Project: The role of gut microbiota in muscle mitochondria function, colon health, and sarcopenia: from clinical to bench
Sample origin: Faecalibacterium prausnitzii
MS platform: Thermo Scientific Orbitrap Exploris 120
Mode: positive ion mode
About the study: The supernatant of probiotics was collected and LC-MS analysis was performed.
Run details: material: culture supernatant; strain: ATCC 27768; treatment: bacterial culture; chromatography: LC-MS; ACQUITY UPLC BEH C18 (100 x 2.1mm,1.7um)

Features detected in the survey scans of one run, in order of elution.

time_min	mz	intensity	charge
0.64	272.1	4.9e5	-
0.64	299.2	2.4e5	-
0.64	374.2	2.2e5	-
0.66	254.1	3.3e6	-
0.66	284.1	3.0e6	-
0.66	268.2	2.5e6	1
0.66	156.1	2.4e6	-
0.66	469.3	1.5e6	1
0.66	291.1	1.1e6	-
0.66	390.2	9.9e5	-
0.66	237.1	8.5e5	-
0.66	187.1	5.3e5	-
0.66	351.2	5.2e5	-
0.66	210.1	4.4e5	-
0.66	136.1	4.4e5	-
0.66	288.2	4.4e5	-
0.66	290.1	4.1e5	-
0.66	491.3	4.1e5	-
0.66	371.2	4.0e5	-
0.66	289.1	3.7e5	-
0.66	355.2	3.5e5	-
0.66	334.2	3.5e5	-
0.67	255.1	2.4e6	1
0.67	181.1	1.2e6	-
0.67	520.3	9.7e5	-
0.67	503.3	9.1e5	-
0.67	292.1	7.5e5	1
0.67	203.1	6.4e5	-
0.67	560.3	4.1e5	-
0.67	318.2	3.0e5	-
0.68	157.1	1.5e6	-
0.68	523.4	1.2e6	-
0.68	356.3	7.4e5	1
0.68	280.1	7.1e5	-
0.68	295.1	3.0e5	-
0.68	671.4	2.2e5	-
0.69	483.3	1.6e6	-
0.69	505.3	1.1e6	-
0.69	234.1	8.1e5	-
0.70	129.1	5.0e5	-
0.71	265.2	2.2e6	-
0.71	429.3	2.0e6	-
0.71	202.2	9.8e5	-
0.71	564.4	5.2e5	-
0.71	384.2	4.9e5	-
0.72	298.1	1.7e6	-
0.72	407.2	6.0e5	-
0.73	347.1	2.2e6	-
0.73	238.1	7.4e5	-
0.73	346.1	6.0e5	-
0.75	299.2	2.3e6	-
0.75	309.1	1.6e6	-
0.75	192.1	1.2e6	-
0.75	315.2	9.0e5	-
0.75	204.1	8.6e5	-
0.77	317.2	9.9e5	-
0.77	210.1	4.5e5	-
0.77	254.1	3.5e5	-
0.78	621.3	1.0e6	1
0.78	305.2	9.4e5	-
0.78	116.1	8.1e5	-
0.78	336.1	4.4e5	-
0.78	377.2	4.1e5	-
0.79	182.1	1.7e6	-
0.79	223.1	9.3e5	-
0.79	248.1	5.8e5	-
0.79	159.1	4.8e5	-
0.79	180.1	4.0e5	-
0.80	168.1	2.9e6	-
0.80	320.2	5.0e5	-
0.80	351.2	2.3e5	-
0.80	162.1	2.2e5	-
0.81	291.2	1.4e6	-
0.81	279.1	1.4e6	-
0.81	122.1	8.7e5	-
0.81	157.1	6.8e5	-
0.81	224.1	4.4e5	-
0.81	419.2	4.3e5	-
0.81	307.1	3.5e5	-
0.81	325.1	2.9e5	-
0.81	319.1	2.9e5	-
0.81	117.1	2.5e5	-
0.81	512.3	2.2e5	-
0.82	430.2	1.8e6	1
0.82	217.1	1.5e6	-
0.82	258.1	1.1e6	-
0.82	142.1	1.1e6	-
0.82	355.2	8.8e5	-
0.82	232.1	5.6e5	-
0.82	191.1	5.4e5	-
0.82	274.1	4.4e5	-
0.82	452.2	3.9e5	-
0.82	293.1	3.7e5	-
0.82	365.2	3.0e5	-
0.82	368.2	1.9e5	-
0.83	108.1	2.4e6	-
0.83	207.2	1.8e6	1
0.83	113.1	1.6e6	-
0.83	261.1	1.6e6	-
0.83	284.1	1.5e6	-
0.83	323.1	1.3e6	-
0.83	240.1	9.7e5	-
0.83	222.1	6.2e5	-
0.83	337.2	5.0e5	-
0.83	255.1	4.2e5	-
0.83	374.2	2.6e5	-
0.83	263.1	2.1e5	-
0.83	239.1	2.1e5	-
0.84	250.1	1.9e6	-
0.84	163.1	9.5e5	-
0.84	220.1	5.2e5	-
0.85	268.2	2.9e6	-
0.85	297.1	6.1e5	-
0.85	598.2	4.7e5	-
0.85	275.1	1.9e5	-
0.86	140.1	3.1e6	1
0.86	241.2	1.0e6	-
0.86	576.3	8.1e5	-
0.88	247.1	2.9e6	-
0.88	295.1	1.9e6	1
0.88	283.2	6.3e5	-
0.88	321.2	4.6e5	-
0.88	313.2	3.0e5	-
0.89	573.2	1.7e6	1
0.89	314.1	1.0e6	-
0.89	271.1	7.1e5	-
0.89	551.3	7.0e5	-
0.89	392.3	3.4e5	-
0.89	119.0	2.8e5	-
0.90	72.0	6.0e5	-
0.90	487.2	4.2e5	-
0.90	230.2	3.3e5	-
0.90	139.1	2.9e5	-
0.91	231.1	2.9e6	-
0.91	136.0	5.4e5	-
0.91	489.2	3.6e5	-
0.92	137.0	3.3e6	-
0.92	290.2	2.4e6	-
0.92	183.1	1.7e6	-
0.92	125.1	7.4e5	-
0.92	340.1	4.6e5	-
0.93	146.1	1.5e6	-
0.93	272.1	5.1e5	-
0.93	318.2	5.0e5	-
0.94	202.2	1.6e6	-
0.94	479.2	1.5e6	-
0.94	120.1	1.2e6	-
0.94	157.1	8.4e5	-
0.96	565.2	1.9e6	-
0.96	214.1	1.7e6	-
0.98	151.1	3.3e6	-
1.00	179.1	3.0e6	-
1.00	1033.6	1.6e6	-
1.00	485.3	1.1e6	-
1.02	70.1	1.8e6	-
1.03	82.1	3.1e6	-
1.03	81.0	1.3e6	-
1.05	154.1	2.5e6	-
1.05	118.1	6.5e5	-
1.06	273.1	2.8e6	-
1.06	216.2	1.1e6	-
1.06	307.1	6.6e5	-
1.07	266.2	2.3e6	-
1.07	205.2	1.2e6	-
1.09	112.1	4.3e5	-
1.10	618.3	6.7e5	-
1.10	211.1	6.1e5	-
1.10	461.2	3.6e5	-
1.11	152.1	1.4e6	-
1.11	313.2	1.1e6	-
1.11	529.3	6.4e5	-
1.12	229.1	2.5e6	-
1.12	227.1	4.0e5	-
1.13	234.1	2.7e6	-
1.13	119.1	2.3e6	-
1.13	153.1	5.5e5	-
1.14	125.1	8.9e5	-
1.14	353.1	2.0e5	-
1.14	325.2	2.0e5	-
1.15	384.2	1.1e6	-
1.15	334.1	1.1e6	1
1.15	337.1	1.0e6	-
1.15	173.1	3.7e5	-
1.15	431.3	2.4e5	-
1.15	100.1	2.2e5	-
1.15	314.2	2.1e5	-
1.16	150.1	3.4e6	1
1.16	175.1	6.8e5	1
1.16	281.1	6.3e5	-
1.16	549.3	5.2e5	1
1.16	161.1	4.7e5	-
1.16	406.2	3.9e5	-
1.16	158.1	3.5e5	-
1.16	97.0	3.4e5	-
1.16	115.1	2.4e5	-
1.16	260.1	2.3e5	-
1.16	468.2	2.0e5	-
1.17	108.1	1.7e6	-
1.17	275.1	1.6e6	-
1.17	228.2	1.3e6	-
1.17	206.0	1.3e6	-
1.17	104.1	8.2e5	-
1.17	298.1	7.8e5	-
1.17	434.2	6.7e5	1
1.17	511.3	6.2e5	-
1.17	305.2	2.5e5	-
1.17	341.2	2.3e5	-
1.17	139.1	2.3e5	-
1.17	178.1	2.3e5	-
1.17	568.2	2.2e5	-
1.17	138.1	2.1e5	-
1.17	295.2	2.1e5	-
1.19	418.2	1.6e6	1
1.19	267.1	1.6e6	-
1.19	199.1	4.9e5	-
1.19	204.1	4.7e5	-
1.19	187.1	4.2e5	-
1.19	222.0	3.8e5	-
1.19	450.1	2.7e5	-
1.19	520.2	2.2e5	-
1.19	389.1	2.1e5	-
1.19	296.2	1.9e5	-
1.21	209.1	9.3e5	-
1.21	190.1	2.3e5	-
1.22	420.2	1.4e6	1
1.22	132.1	1.4e6	-
1.22	240.1	2.4e5	-
1.22	268.1	2.2e5	-
1.23	89.1	3.3e6	-
1.23	181.1	2.4e6	1
1.23	165.1	1.3e6	-
1.23	378.2	7.4e5	1
1.23	248.1	5.6e5	-
1.23	319.1	5.4e5	-
1.23	487.3	4.7e5	1
1.23	452.2	4.4e5	1
1.23	225.1	3.9e5	-
1.23	312.1	2.2e5	-
1.23	129.1	2.0e5	-
1.23	188.1	1.9e5	-
1.24	358.3	1.0e6	-
1.24	197.1	5.4e5	-
1.24	376.2	4.4e5	-
1.24	380.1	3.1e5	-
1.24	375.1	3.0e5	-
1.24	81.0	2.3e5	-
1.24	457.3	2.0e5	-
1.25	126.1	2.4e6	-
1.25	307.2	4.5e5	1
1.26	259.1	1.3e6	-
1.26	311.1	7.6e5	-
1.26	344.2	4.0e5	-
1.27	291.1	1.3e6	-
1.27	255.1	5.7e5	-
1.29	289.1	1.8e6	1
1.29	358.3	6.9e5	-
1.29	410.2	3.2e5	-
1.30	127.1	1.1e6	-
1.30	300.1	1.1e6	1
1.30	241.1	4.7e5	-
1.30	743.1	2.2e5	-
1.31	323.2	3.4e5	-
1.31	741.1	2.1e5	-
1.32	150.1	7.1e5	-
1.32	216.1	5.8e5	-
1.33	261.1	3.3e6	1
1.33	202.1	8.5e5	-
1.33	113.0	3.3e5	-
1.33	501.1	2.8e5	-
1.33	388.3	2.7e5	-
1.33	230.1	2.4e5	-
1.33	739.1	1.9e5	-
1.33	450.0	1.9e5	-
1.34	340.0	3.0e6	-
1.34	709.1	2.7e6	-
1.34	336.1	1.7e6	-
1.34	179.0	1.6e6	-
1.34	283.0	8.2e5	-
1.34	158.1	3.2e5	-
1.34	442.1	2.7e5	-
1.34	264.1	2.3e5	-
1.34	85.1	2.3e5	-
1.34	873.1	2.1e5	1
1.34	658.1	2.1e5	-
1.34	552.1	2.1e5	-
1.34	140.1	2.1e5	-
1.34	553.1	2.0e5	-
1.34	395.0	2.0e5	-
1.35	104.1	3.1e6	-
1.35	177.0	2.0e6	-
1.35	155.1	1.4e6	1
1.35	86.1	7.4e5	-
1.35	87.0	6.4e5	-
1.35	284.1	5.7e5	-
1.35	399.2	4.2e5	1
1.35	99.1	3.2e5	-
1.35	660.1	2.1e5	-
1.35	79.2	2.0e5	-
1.36	717.1	2.7e6	-
1.36	340.2	1.0e6	-
1.36	223.1	8.2e5	-
1.36	146.1	4.1e5	-
1.36	276.1	4.0e5	-
1.37	1198.1	2.1e5	-
1.38	370.2	2.5e6	1
1.38	332.1	1.8e6	-
1.40	194.1	1.6e6	-
1.41	315.1	2.1e6	1
1.41	151.1	1.1e6	-
1.41	307.1	5.4e5	-
1.41	642.3	3.3e5	-
1.41	497.3	2.5e5	-
1.42	249.1	3.0e6	-
1.42	331.1	4.8e5	-
1.42	346.1	4.3e5	-
1.43	437.2	1.9e5	-
1.44	100.1	3.4e5	-
1.45	159.0	2.6e6	-
1.45	221.1	8.8e5	-
1.45	295.1	8.8e5	-
1.45	175.1	6.5e5	-
1.45	405.2	2.8e5	-
1.45	314.1	2.3e5	-
1.46	313.2	5.6e5	-
1.46	368.2	4.0e5	-
1.46	165.1	2.3e5	-
1.46	358.1	2.2e5	-
1.47	273.1	1.2e6	-
1.47	450.0	1.9e5	-
1.48	222.1	9.2e5	-
1.48	207.1	4.2e5	-
1.48	404.1	3.3e5	-
1.48	660.1	2.0e5	-
1.50	292.1	1.4e6	-
1.50	209.2	1.3e6	1
1.50	155.1	1.3e6	-
1.50	275.1	4.1e5	-
1.50	182.1	3.4e5	-
1.50	110.1	2.8e5	-
1.51	272.1	6.3e5	-
1.51	98.1	3.9e5	-
1.51	395.2	3.1e5	-
1.51	75.1	2.9e5	-
1.51	129.1	2.3e5	-
1.51	258.1	2.2e5	-
1.51	112.1	2.1e5	-
1.52	99.1	1.9e5	-
1.53	874.1	3.1e5	-
1.53	206.1	2.5e5	-
1.54	151.1	2.1e6	-
1.54	215.1	2.0e6	1
1.54	163.1	1.1e6	-
1.54	178.1	5.5e5	-
1.54	253.2	2.8e5	-
1.54	234.1	2.7e5	-
1.55	301.1	2.5e6	1
1.55	143.1	6.2e5	-
1.55	166.1	2.2e5	-
1.56	712.1	4.1e5	-
1.57	239.2	1.6e6	1
1.57	390.2	2.8e5	-
1.57	551.1	2.4e5	-
1.57	344.0	2.4e5	-
1.57	710.1	2.2e5	-
1.59	552.1	3.2e5	-
1.59	254.1	2.3e5	-
1.60	553.1	3.4e5	-
1.60	287.2	3.0e5	-
1.60	554.1	3.0e5	-
1.60	871.1	2.1e5	-
1.61	214.1	8.1e5	-
1.61	716.1	2.6e5	-
1.63	156.1	1.8e6	-
1.63	145.1	2.1e5	-
1.63	249.1	1.9e5	-
1.63	512.3	1.9e5	-
1.64	158.1	2.3e6	1
1.64	125.1	2.8e5	-
1.65	311.1	5.1e5	-
1.66	1190.1	2.6e5	-
1.67	444.1	7.2e5	-
1.67	1196.1	3.7e5	-
1.67	253.2	2.9e5	-
1.67	278.2	2.3e5	-
1.67	284.1	2.3e5	-
1.69	255.1	5.3e5	-
1.70	209.1	6.6e5	-
1.70	393.0	3.8e5	-
1.70	873.1	2.8e5	-
1.71	497.1	3.7e5	-
1.71	875.1	3.4e5	1
1.71	1194.1	3.4e5	-
1.71	555.1	2.4e5	-
1.72	88.1	6.0e5	-
1.72	299.2	3.2e5	-
1.72	188.1	2.8e5	-
1.72	81.0	1.9e5	-
1.73	208.1	2.0e6	-
1.73	259.1	1.6e6	-
1.73	212.1	3.9e5	-
